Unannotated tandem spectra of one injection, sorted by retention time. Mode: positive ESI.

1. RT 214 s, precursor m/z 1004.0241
mz_values: [82.9425,86.9081,142.9359,164.9236,175.0377,179.0722,219.0967,267.1522,281.1562,420.7725,459.1550,498.9513,553.9536,729.3755,812.1122,871.7936,943.9042,943.9967,944.9915,945.9947,949.0488,957.8835]
intensity_values: [6,6,6,6,5,5,5,5,6,5,6,6,6,5,12,6,12,100,12,6,5,5]

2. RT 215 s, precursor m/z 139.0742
mz_values: [79.0508,97.0684,97.9922,137.0531,139.0746]
intensity_values: [11,11,11,5,100]

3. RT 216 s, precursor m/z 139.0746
mz_values: [82.0244,93.0672,108.9966,115.0077,123.0788,139.0751]
intensity_values: [7,5,11,7,7,100]

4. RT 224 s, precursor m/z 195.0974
mz_values: [83.9276,107.0787,120.0455,122.0935,127.0544,138.0563,139.0643,148.0779,150.0462,151.9778,152.9629,160.0807,163.0468,166.0928,171.9781,172.9754,177.0895,177.9525,179.1021,183.9084,195.1013]
intensity_values: [18,7,17,11,24,22,17,14,25,25,11,22,15,16,19,21,15,14,18,12,100]

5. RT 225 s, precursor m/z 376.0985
mz_values: [129.1137,149.0736,164.0725,167.0257,188.9542,195.0701,202.0865,230.0865,234.9574,248.0395,265.1173,272.1201,279.1114,296.1270,297.2239,300.0210,306.1699,306.3744,338.2103,356.1811,370.0379,376.0970]
intensity_values: [22,37,100,26,16,17,16,20,17,23,20,15,17,15,20,16,17,18,21,18,19,83]

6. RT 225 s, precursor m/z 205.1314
mz_values: [89.0409,131.0863,142.9816,147.0711,153.0204,157.9633,158.0888,160.0296,161.0942,163.1131,172.0683,182.0316,184.8755,185.0089,188.0743,205.1348]
intensity_values: [9,13,10,10,12,9,7,7,8,11,4,7,8,9,8,100]

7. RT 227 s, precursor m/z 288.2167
mz_values: [85.0296,127.1153,133.0991,138.0623,165.1019,170.1151,172.1111,179.0224,203.0711,207.0980,207.1517,214.9771,221.0431,227.1016,229.1399,251.0405,253.9909,269.1913,273.0609,283.0921,285.0631,288.2193]
intensity_values: [15,9,9,8,8,7,7,9,19,11,10,7,10,8,13,10,7,7,7,17,7,100]

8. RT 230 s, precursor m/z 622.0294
mz_values: [159.1171,209.1328,213.1595,237.1616,267.9370,274.9337,289.9447,337.2527,338.2550,393.9724,412.2396,412.2859,413.2889,430.2970,431.2992,448.3011,477.9834,540.0060,558.0250,588.3188,607.3292,622.0305]
intensity_values: [3,4,2,3,4,5,5,8,3,2,3,47,11,13,5,3,5,4,3,4,3,100]

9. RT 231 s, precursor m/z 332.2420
mz_values: [85.0298,96.0387,123.0834,129.1294,144.0980,161.0651,169.1034,171.1064,178.9012,181.0569,224.0487,227.1377,231.0894,253.9664,255.1682,266.0837,268.0962,273.0847,315.1299,316.1386,317.2892,326.9456]
intensity_values: [96,48,62,68,58,58,54,84,56,66,100,62,98,52,92,50,70,46,76,56,68,60]

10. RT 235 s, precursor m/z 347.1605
mz_values: [95.0859,96.0430,117.0531,138.0468,149.1281,159.0811,173.0704,177.1010,186.0895,187.0874,190.0658,191.0767,212.0652,212.0888,215.1186,216.1021,231.1208,233.1379,269.1278,287.1434,329.1477,347.1634]
intensity_values: [11,14,10,12,13,11,14,12,13,17,10,26,9,17,26,14,10,10,16,23,28,100]

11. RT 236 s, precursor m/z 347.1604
mz_values: [110.1131,138.0540,148.0724,163.0573,170.0838,174.0899,175.1094,188.0676,191.0834,206.9883,212.0957,214.0949,215.1143,216.1025,217.1111,231.1139,233.1323,269.1313,298.1222,329.1480,330.1599,347.1631]
intensity_values: [10,13,13,13,21,17,12,23,64,11,16,12,18,69,19,28,16,15,14,25,15,100]

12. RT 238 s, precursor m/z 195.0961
mz_values: [89.0624,93.0677,107.0692,113.9648,131.9717,135.0449,137.0214,138.0645,154.1246,155.0280,158.0144,169.0168,177.9554,182.1218,192.9757]
intensity_values: [50,35,50,36,33,100,20,93,25,44,28,40,18,29,35]

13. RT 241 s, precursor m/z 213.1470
mz_values: [84.9608,97.0999,120.0296,125.9863,131.9221,137.0952,143.9944,151.9339,153.1303,162.0101,165.9722,166.9818,167.0512,167.9837,172.9510,183.1491,187.0370,192.0039,194.0092,195.0845,198.1839,213.1473]
intensity_values: [8,6,4,16,6,7,6,5,6,5,5,4,11,5,11,4,8,6,13,5,5,100]

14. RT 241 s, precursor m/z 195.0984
mz_values: [135.0440,136.9323,137.0280,155.0256,171.0611,176.9810,178.0203,183.0092,195.1024]
intensity_values: [100,12,10,14,15,17,14,20,68]

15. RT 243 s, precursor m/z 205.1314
mz_values: [84.9579,107.0873,113.0247,128.9990,133.1016,145.0158,146.1115,151.0699,155.0416,163.0936,163.1179,163.9363,164.1167,178.1236,181.0192,182.0298,185.0613,205.1351]
intensity_values: [10,14,12,22,10,32,23,12,6,14,48,17,26,8,11,12,18,100]

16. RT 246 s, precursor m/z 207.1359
mz_values: [107.0826,112.0857,131.0001,142.9869,145.0509,148.0550,149.0186,163.0348,164.1184,179.1000,179.1214,184.0450,189.0041,189.0221,193.0708,194.1117,205.1278,207.1347]
intensity_values: [5,9,7,4,12,14,11,10,9,15,11,13,11,7,14,9,11,100]

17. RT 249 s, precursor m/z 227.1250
mz_values: [84.9613,91.0550,101.0603,113.9667,114.9744,124.0536,133.0941,150.0671,151.1104,163.9339,175.1515,180.0160,184.9684,185.9819,186.0988,186.9592,187.9374,190.9568,194.0837,204.0480,211.0777,227.1240]
intensity_values: [7,11,7,10,7,6,6,11,8,8,9,11,5,7,8,8,6,5,6,9,7,100]

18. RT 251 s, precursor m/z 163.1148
mz_values: [77.0007,79.0196,100.0648,107.0540,110.0385,113.0436,116.9657,119.0435,127.0948,128.0496,128.9842,137.0489,140.0596,141.9763,145.0950,146.1599,149.0638,151.0668,163.1142]
intensity_values: [11,21,9,10,9,9,8,11,14,14,9,10,11,6,7,10,15,13,100]

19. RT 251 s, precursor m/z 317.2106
mz_values: [79.9550,143.0863,147.1168,166.0448,170.1100,173.1053,187.1462,204.9435,225.1027,253.1963,256.1154,271.1436,271.2073,272.2116,281.1850,284.1158,287.1364,299.1341,299.2040,300.2025,315.1256,317.2068]
intensity_values: [15,47,15,19,16,18,18,17,22,100,20,18,95,22,23,18,19,24,66,21,19,94]

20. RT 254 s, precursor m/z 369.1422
mz_values: [101.0723,138.0545,139.0711,173.0193,177.0237,179.1170,197.1415,202.9796,230.0932,253.1346,255.0876,277.1447,281.0433,283.1368,313.6979,326.8734,327.0888,337.1177,341.1032,367.1691,367.2093,369.1467]
intensity_values: [13,11,11,8,11,10,11,9,9,22,8,11,12,9,14,11,12,100,7,16,9,82]

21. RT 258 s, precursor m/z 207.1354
mz_values: [84.9616,111.0827,125.0238,125.9829,130.9984,133.0671,135.1138,143.9967,149.9363,152.8309,161.0703,162.1116,164.1188,165.9758,166.0821,178.1154,184.0269,191.0358,195.0802,196.0787,200.9830,207.1353]
intensity_values: [6,9,10,8,6,8,9,7,11,8,7,9,19,8,8,9,14,12,14,14,10,100]

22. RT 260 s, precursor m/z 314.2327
mz_values: [85.0268,103.0740,106.0658,127.0774,143.0919,144.0995,150.0604,153.1251,157.0149,157.0485,170.0986,174.0918,190.1034,191.0287,207.1277,212.2108,229.0890,255.1611,270.1111,274.0001,284.1150,314.2351]
intensity_values: [27,4,3,3,5,6,5,15,4,3,3,4,3,4,4,6,4,25,3,3,3,100]

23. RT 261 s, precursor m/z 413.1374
mz_values: [86.0196,96.8781,119.0879,142.9021,142.9382,143.0826,144.9364,145.0479,159.1211,161.1333,192.9674,198.1356,199.1458,253.1958,254.1993,272.2132,320.8288,347.0445,352.1644,374.1985,411.2204,413.1360]
intensity_values: [4,5,6,4,100,4,7,6,4,8,4,4,5,8,8,8,5,5,7,5,7,22]

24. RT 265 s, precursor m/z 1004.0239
mz_values: [126.0929,159.0933,173.0886,185.0779,247.0334,351.3169,372.1701,468.1407,575.2720,608.3179,611.7646,757.3741,778.4988,780.2734,832.1047,903.1015,931.1514,943.8734,943.9940,944.9373,944.9947,945.9711]
intensity_values: [9,11,9,9,11,12,9,10,13,9,14,9,13,10,9,9,9,12,100,9,23,9]

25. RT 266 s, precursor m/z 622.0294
mz_values: [131.0055,148.9656,164.9513,215.0046,223.9366,244.9240,245.9314,252.9220,269.9383,288.9326,289.9448,316.9380,331.9471,393.9680,411.9819,413.9872,448.3089,540.0074,541.0132,544.1972,558.0277,622.0297]
intensity_values: [2,3,2,2,2,3,3,2,6,2,5,2,4,4,3,3,5,11,2,2,2,100]

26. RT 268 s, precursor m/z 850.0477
mz_values: [203.0535,223.1231,236.9606,245.9412,247.1341,248.9127,265.0183,267.1984,297.9337,319.9325,321.1788,365.9799,417.1545,430.0671,523.9469,574.7747,656.9915,657.7776,808.0007,809.0045,846.2719,850.0543]
intensity_values: [5,6,7,6,5,7,5,5,7,10,8,6,5,6,5,6,6,5,100,19,9,31]

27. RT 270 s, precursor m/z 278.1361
mz_values: [112.0773,161.0143,181.0866,190.9663,197.0113,201.0119,208.0493,217.1212,228.1961,229.9898,231.9258,233.0678,237.1923,240.0329,249.0937,253.0172,257.0690,261.1520,278.1402]
intensity_values: [9,4,8,7,4,6,7,6,7,7,5,9,8,7,8,5,7,5,100]

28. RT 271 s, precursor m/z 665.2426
mz_values: [188.0749,200.0932,205.0990,206.0988,215.0815,226.0725,230.0213,232.0818,255.3057,265.1121,290.1359,312.8098,314.1081,315.0978,315.1298,316.2884,333.1058,387.1763,475.2495,545.6027,644.3481,649.2216]
intensity_values: [26,20,28,24,46,20,18,19,19,20,20,20,18,33,91,19,100,19,21,23,26,22]

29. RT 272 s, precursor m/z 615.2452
mz_values: [172.1089,181.0879,184.0703,240.0980,285.1298,289.1166,312.1480,316.1461,341.0297,353.1255,393.1971,401.1886,409.0066,425.2090,434.1633,480.2415,511.2181,512.2115,538.2563,543.0200,582.2497,583.2512]
intensity_values: [21,21,16,16,24,16,17,21,16,16,16,17,18,19,18,16,21,23,23,19,100,63]

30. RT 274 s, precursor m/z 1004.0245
mz_values: [86.0983,234.1583,293.1647,306.9405,358.1534,382.1473,439.4411,508.7796,519.4921,563.0566,583.8550,590.2790,747.2040,795.3712,813.0181,854.1945,902.7400,909.4294,943.9937,944.9912,946.0231,980.1286]
intensity_values: [10,11,10,11,12,12,14,11,11,10,13,10,10,10,15,10,10,10,100,40,15,15]

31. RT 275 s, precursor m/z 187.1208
mz_values: [81.0705,84.9622,105.9340,116.9459,128.9470,136.0152,140.1046,143.9986,144.9852,145.9571,162.0088,163.0281,163.1047,164.9742,165.9984,166.0484,175.0898,177.0166,181.1242,187.1230]
intensity_values: [11,32,9,12,4,18,10,32,6,17,10,21,8,8,11,10,11,8,7,100]

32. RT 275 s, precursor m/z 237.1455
mz_values: [80.9504,88.9872,95.0864,114.9210,118.0867,125.0313,150.0372,160.0099,173.0474,191.1133,194.9852,196.0551,197.0930,212.8419,216.1380,237.1447]
intensity_values: [11,12,13,11,8,12,10,11,9,10,7,10,15,7,13,100]

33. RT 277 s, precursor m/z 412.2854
mz_values: [104.1077,107.0848,161.0998,172.1166,174.1356,180.0939,184.0720,192.0359,199.1475,209.1245,239.1786,252.8708,261.0283,279.1439,281.1310,288.1314,338.2625,353.9638,369.1059,406.8825,410.2221,412.2837]
intensity_values: [28,12,13,16,14,13,19,13,13,14,15,17,14,13,14,13,14,12,14,18,32,100]

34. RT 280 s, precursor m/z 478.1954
mz_values: [144.9387,151.0128,161.0938,165.0669,203.0527,206.9631,285.1206,285.1833,287.1317,314.1290,317.1490,318.1599,335.1291,346.1529,376.1529,404.0886,404.1596,450.2015,453.1778,470.0438,476.2352,478.1963]
intensity_values: [8,13,9,9,9,9,15,10,8,11,15,9,9,13,12,9,9,16,11,11,11,100]

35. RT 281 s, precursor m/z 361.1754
mz_values: [101.0250,119.0868,129.0535,149.0200,172.0822,190.0891,216.1089,231.1136,233.1289,240.0903,256.1183,269.1285,283.1086,295.1007,315.1352,316.1448,319.1684,331.1438,341.1768,343.1652,359.1831,361.1785]
intensity_values: [24,20,51,22,25,59,25,31,48,35,24,33,57,25,62,33,26,21,21,55,22,100]

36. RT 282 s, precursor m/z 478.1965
mz_values: [201.0805,203.0477,213.1025,237.1058,270.9431,285.1154,299.2088,329.1527,331.1268,333.1743,346.1568,372.1749,373.1722,376.1673,390.1781,432.1965,437.0659,441.0012,450.2032,462.3250,475.2172,478.1970]
intensity_values: [9,8,9,9,8,10,10,15,14,9,10,12,14,9,13,12,8,10,9,8,9,100]

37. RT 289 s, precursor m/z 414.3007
mz_values: [81.0634,122.0238,134.9505,135.1180,158.0809,169.0830,211.1484,215.1876,231.1787,243.2132,265.2003,292.1708,303.1786,324.1881,339.2405,339.2632,340.2608,352.3390,372.9795,376.0304,378.2694,414.3062]
intensity_values: [10,10,9,9,13,10,9,12,11,12,9,13,12,10,16,16,11,11,10,11,10,100]

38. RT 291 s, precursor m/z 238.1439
mz_values: [95.0427,115.9676,120.0911,137.0938,148.0748,149.0761,150.1270,178.0850,178.1214,179.1240,181.0121,181.0824,189.0414,195.1304,197.0229,198.0488,198.9585,211.0719,219.1372,224.1629,231.9971,238.1453]
intensity_values: [2,2,2,3,2,2,2,2,58,3,2,3,2,2,1,2,2,3,2,3,2,100]

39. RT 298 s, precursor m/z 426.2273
mz_values: [81.0688,124.0388,125.0426,126.0020,135.0502,138.1328,175.0311,177.0881,239.1772,241.1282,257.1481,262.0535,285.0883,285.1864,286.1884,333.1140,355.8909,372.0832,390.1624,408.2216,409.3424,426.2255]
intensity_values: [3,100,6,3,3,4,3,3,8,3,5,3,3,14,6,3,3,3,3,5,3,63]

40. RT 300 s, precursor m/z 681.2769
mz_values: [86.0960,183.9138,213.1320,225.0625,226.1060,230.1286,255.1157,257.1297,271.1425,285.1188,299.1381,300.1421,301.1520,369.1459,382.1555,412.1588,429.1056,429.1685,430.1695,597.3632,611.8173,667.7097]
intensity_values: [10,5,5,4,11,4,5,8,13,4,100,16,7,7,5,4,5,86,18,5,5,8]

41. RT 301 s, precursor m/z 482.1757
mz_values: [119.0816,142.9408,147.1178,172.0737,189.0869,207.0246,226.1111,243.1197,256.1231,258.1382,264.1022,270.1410,271.1467,272.1535,273.1624,300.1452,315.2218,368.4172,376.1409,402.1680,443.1883,482.1757]
intensity_values: [9,9,9,9,10,9,9,19,9,50,8,27,12,50,15,13,7,9,14,9,8,100]

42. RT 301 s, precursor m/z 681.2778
mz_values: [86.1008,120.0799,136.0724,141.1012,213.1490,220.1081,253.1412,292.9588,299.1404,300.1353,313.1149,372.9293,390.2144,395.1453,399.1516,429.1370,430.1688,499.2761,604.2707,637.5693,669.3463,681.2800]
intensity_values: [10,12,10,14,10,10,11,11,100,14,12,10,13,13,11,14,18,10,10,14,17,14]

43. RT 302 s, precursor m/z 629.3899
mz_values: [119.0840,120.0825,131.0836,133.1021,145.1039,146.1109,159.1152,171.1157,173.1337,299.2403,363.3061,381.3137,382.3195,399.3234,400.3282,414.2994,417.3355,418.3402,436.3410,557.3544,575.3609,577.3813]
intensity_values: [10,12,9,11,9,9,15,8,10,10,32,100,31,69,23,12,48,13,8,16,13,8]

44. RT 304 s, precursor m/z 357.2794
mz_values: [81.0333,95.0809,128.9901,135.1149,136.1410,173.0431,183.1161,199.1471,217.1990,221.1499,225.1624,247.1672,253.0254,264.9495,299.9819,300.1118,301.1112,307.0244,333.1436,333.8596,337.2095,357.2756]
intensity_values: [11,20,9,10,9,10,11,10,11,20,9,24,14,9,11,9,12,9,14,9,10,100]

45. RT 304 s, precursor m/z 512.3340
mz_values: [86.0997,124.9995,142.9374,155.0660,163.0006,177.0169,184.0393,184.0733,185.0808,221.9583,233.8797,236.1036,279.0948,289.0187,334.2389,335.2223,413.2572,454.1150,475.9752,495.2049,510.2939,512.3383]
intensity_values: [14,13,11,4,5,5,5,100,6,5,5,6,5,5,11,12,6,6,5,5,5,60]

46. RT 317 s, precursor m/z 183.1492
mz_values: [97.9894,99.0418,109.1027,111.9508,113.0333,113.9641,120.9176,122.0569,122.0894,136.9507,140.9475,143.0007,143.9602,149.1300,153.1267,156.1400,159.9688,161.0124,165.0923,166.0839,175.9817,183.1471]
intensity_values: [7,11,8,7,12,25,9,6,8,9,9,7,6,9,12,100,24,10,21,6,7,77]

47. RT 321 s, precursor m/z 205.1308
mz_values: [121.0640,133.1012,144.0726,158.0125,176.0817,179.0417,186.1238,195.0324,205.1338]
intensity_values: [9,13,9,7,10,9,7,5,100]

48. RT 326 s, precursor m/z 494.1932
mz_values: [177.0363,183.1365,189.0116,214.1798,250.1080,275.1159,301.2581,304.2470,315.2301,316.0915,320.7076,321.0750,327.0928,353.1494,378.1637,386.9296,436.6985,458.1846,461.2967,476.1867,477.1950,494.1949]
intensity_values: [14,17,15,19,14,22,13,16,14,16,14,15,22,16,13,14,16,17,14,31,13,100]

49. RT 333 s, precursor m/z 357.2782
mz_values: [81.0703,97.0634,126.0549,135.1006,145.0948,147.1156,159.1141,186.9510,201.1651,215.1816,221.1566,247.1756,273.2580,277.1711,279.2104,294.2858,315.0344,320.1148,337.6853,339.2675,355.2638,357.2809]
intensity_values: [15,12,11,13,15,15,18,11,12,27,11,21,12,16,12,13,18,11,11,11,29,100]

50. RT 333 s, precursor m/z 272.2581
mz_values: [83.0901,93.0674,133.0991,179.1481,184.0501,184.0728,185.1309,195.1414,197.1151,203.0899,209.0822,212.0559,216.9869,233.1376,234.0192,252.0768,253.1810,254.2500,255.1438,255.2541,256.2594,272.2608]
intensity_values: [6,5,4,5,5,4,4,4,4,7,4,4,7,4,5,5,5,100,5,27,4,98]

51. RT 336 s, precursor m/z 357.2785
mz_values: [81.0729,101.0621,109.1008,119.0839,121.1012,129.0693,133.1046,147.1163,161.1381,167.0949,175.1495,195.0147,201.1591,208.8769,223.1691,233.1132,241.2003,243.1755,245.0770,262.1978,355.2630,357.2810]
intensity_values: [15,8,14,12,8,10,8,8,14,10,8,13,9,10,8,8,9,9,9,9,8,100]

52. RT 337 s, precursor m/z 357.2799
mz_values: [83.0825,95.0839,105.0685,133.1001,135.1149,141.0955,145.0997,160.1194,179.1057,183.0254,195.1400,223.1363,241.1977,245.1614,299.2464,317.1212,319.2246,335.0608,338.0813,355.2254,355.2633,357.2811]
intensity_values: [14,14,15,12,23,15,12,11,14,12,26,11,13,12,14,14,12,12,13,19,22,100]

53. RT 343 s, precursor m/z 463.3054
mz_values: [104.1018,147.1156,157.0918,175.0786,181.1066,183.1192,184.0717,185.1295,212.1523,252.1817,253.1969,254.1998,269.1919,270.1895,271.2022,272.2146,287.2041,380.2164,391.1578,417.2950,461.2871,463.3098]
intensity_values: [9,20,9,9,11,9,23,8,9,12,20,9,50,16,16,12,11,9,10,13,33,100]

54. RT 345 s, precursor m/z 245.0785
mz_values: [81.0276,94.0714,96.0208,98.9195,119.0863,143.9500,151.1452,162.9961,163.1476,183.0600,197.7648,203.0483,205.1168,226.2244,227.0225,229.0718,245.0759]
intensity_values: [7,8,6,5,9,8,7,6,7,3,7,3,3,6,4,8,100]

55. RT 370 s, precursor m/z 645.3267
mz_values: [163.0012,198.1392,199.0195,216.8988,255.2169,256.2196,273.2209,319.0694,415.0718,424.2762,451.2815,469.2002,469.2937,470.2944,471.3044,472.2752,511.3015,512.2672,512.3130,592.9449,598.3649,645.3291]
intensity_values: [6,3,4,3,3,5,3,3,3,3,17,3,100,29,10,3,8,3,3,4,3,83]

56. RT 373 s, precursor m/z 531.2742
mz_values: [83.0486,118.0846,119.0847,120.0891,133.0625,135.0804,263.1252,307.1167,397.2050,398.2106,411.1790,531.2733]
intensity_values: [2,6,100,12,11,6,9,4,3,2,3,15]

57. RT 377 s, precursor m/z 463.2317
mz_values: [90.0534,125.0034,141.0178,149.0601,175.0721,184.0730,191.1065,192.1105,205.1225,205.1609,206.1260,211.1486,217.1221,218.1278,255.1385,287.2028,288.2086,367.1328,428.3260,429.3244,461.3003,463.2306]
intensity_values: [7,8,11,14,11,100,84,9,32,8,14,6,17,10,7,45,15,7,10,11,8,12]

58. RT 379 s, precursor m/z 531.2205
mz_values: [114.1304,152.9443,173.1327,184.0702,187.0374,197.0441,199.1642,227.9388,279.2644,321.2194,340.1240,355.1862,356.2703,372.1712,408.2375,416.2418,453.9534,465.1777,507.5030,519.0090,528.3403,531.2158]
intensity_values: [11,14,15,18,16,14,12,14,17,14,13,100,12,18,11,11,17,12,14,17,14,72]

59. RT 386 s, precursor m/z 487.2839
mz_values: [86.0965,104.1058,137.0264,146.9849,165.0944,184.0736,186.8664,225.0587,240.1024,249.0388,249.1817,276.9560,285.2402,286.2475,290.9236,307.0897,314.0688,334.9547,427.2110,431.2164,432.2239,487.2862]
intensity_values: [12,67,4,6,5,7,5,5,4,4,4,4,14,7,7,4,4,4,4,100,17,23]

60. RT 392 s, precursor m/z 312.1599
mz_values: [84.0816,112.0763,121.1059,141.0679,149.0542,160.0491,161.0616,169.0648,169.0923,170.0677,172.0494,197.0588,199.0763,207.2528,209.0796,220.7660,225.8015,227.0724,228.0735,275.2014,293.2116,312.1625]
intensity_values: [6,16,7,36,7,7,8,48,5,11,4,20,14,5,6,4,4,41,12,6,7,100]

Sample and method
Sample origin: Homo sapiens
Mass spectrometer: maXis 4G
Preparation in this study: Plasma extracted with the blood plasma SOP; analysed by untargeted LC-MS/MS on a maXis 4G QTOF.
Clinical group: liver cirrhosis
Material: blood plasma
Study: Nobel twin study blood plasma
MassIVE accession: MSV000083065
